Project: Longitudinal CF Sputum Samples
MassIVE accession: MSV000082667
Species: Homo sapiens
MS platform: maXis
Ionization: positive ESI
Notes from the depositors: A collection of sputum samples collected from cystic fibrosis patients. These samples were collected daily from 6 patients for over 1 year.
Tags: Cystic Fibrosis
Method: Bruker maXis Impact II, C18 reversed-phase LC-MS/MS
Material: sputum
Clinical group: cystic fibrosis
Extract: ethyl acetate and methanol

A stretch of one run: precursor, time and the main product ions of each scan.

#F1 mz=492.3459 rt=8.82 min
320.3320|1000 338.3423|266 321.3345|221 418.3082|72 339.3459|63 98.9794|63 492.3464|63 155.0072|51 84.0755|40 474.3348|36 419.3137|32 109.0992|30 322.3416|29 95.0805|28 69.0643|26 355.3205|20

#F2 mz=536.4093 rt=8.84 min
104.1028|1000 536.4072|596 184.0707|570 124.9967|166 195.0010|108 86.0921|101 123.0391|77 181.0833|75 97.0986|72 341.3058|71 267.1200|69 185.0725|66 205.0815|57 177.0903|50 269.0461|49 342.3100|49 461.2741|49 81.0634|48 193.0844|45 295.1153|45 295.1498|45 475.3141|43 179.0728|41 105.1053|39 235.1307|38 534.3857|38

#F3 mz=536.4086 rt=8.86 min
104.1030|1000 184.0721|727 536.4087|474 124.9981|210 86.0924|136 105.1087|71 166.0604|66 341.3060|62 185.0748|57 534.3930|46 181.0308|37 123.0396|32 240.0958|32 293.1707|27 253.1010|24

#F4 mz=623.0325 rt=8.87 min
623.0308|1000 540.0090|781 477.9883|393 558.0176|356 393.9688|197 123.0399|194 475.9966|177 415.9733|144 455.9841|134 289.9467|124 323.1493|111 413.9746|101 331.9521|99 165.0881|97 327.1795|92 125.9879|87 269.9416|87 541.0041|83 293.1756|80 279.1220|79 309.9479|78 193.0819|77 267.1216|77 181.0827|73 265.1035|72 225.0696|70 245.9362|67 179.0653|64

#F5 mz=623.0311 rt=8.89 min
540.0045|1000 623.0316|891 558.0158|435 477.9869|325 475.9888|260 393.9741|247 455.9897|126 137.0556|124 413.9721|117 415.9734|109 179.0649|101 331.9577|101 541.0173|96 237.1103|88 123.0411|87 181.0803|87 193.0861|84 439.3408|82 495.9979|79 559.0281|78 195.1012|77 95.0845|75 323.1445|73 209.0714|63 184.0677|62 222.1488|59 123.0781|58 351.9584|58

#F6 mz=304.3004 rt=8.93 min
304.3010|1000 80.0437|103

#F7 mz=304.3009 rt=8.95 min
304.3011|1000 80.0447|199 113.0557|23 99.0409|18

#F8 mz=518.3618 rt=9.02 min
346.3469|1000 364.3558|300 347.3486|290 518.3606|145 444.3278|126 155.0074|105 98.9811|101 123.0380|92 184.0751|83 255.1215|83 365.3708|74 115.0712|67 236.2352|59 123.1113|56 97.0915|54 161.1303|50 81.0652|50 193.0827|49 121.0601|48 233.1230|48 223.0924|47 93.0669|47 109.0980|47 138.0652|46 348.3596|43 251.1317|42 240.0836|40

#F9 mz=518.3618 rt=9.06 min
346.3494|1000 364.3592|309 347.3499|214 518.3631|167 95.0811|86 155.0077|79 98.9820|74 197.0781|62 137.0538|60 93.0649|57 500.3523|53 445.3289|48 348.3590|42 180.1080|42 123.0383|40 125.0929|40 251.1245|40 124.0430|39 109.0963|38 295.1557|38 365.3764|37 109.0590|35 181.0857|35 157.0232|34 184.0698|33 237.1086|33 263.2533|33 123.0771|32

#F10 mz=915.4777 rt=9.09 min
184.0725|1000 341.3083|931 123.0369|876 283.0216|766 789.9953|621 181.0816|559 253.1083|559 209.0748|538 159.0913|455 309.1379|441 369.1943|441 197.0744|407 237.1091|407 268.1186|393 455.2306|393

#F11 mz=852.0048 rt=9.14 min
184.0724|1000 168.0636|268 366.1434|231 138.0514|193 204.0860|178 264.2700|164 181.0815|111 126.0508|106 808.0154|93 186.0733|72 123.0428|63 185.0729|55 282.2798|52 631.6204|50 124.9964|49 137.0520|48 255.1222|48 223.0909|42 630.6091|40 86.0918|37

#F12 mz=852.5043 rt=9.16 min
184.0718|1000 138.0524|278 264.2700|277 168.0635|253 366.1410|242 204.0876|209 123.0391|125 282.2746|110 807.9991|108 137.0549|103 186.0737|92 367.1450|59 181.0815|55 265.2718|52 126.0522|42 223.0907|41 86.0931|40 211.0979|38 225.1109|38 381.1787|38 165.0455|35 169.0653|35 185.0735|34
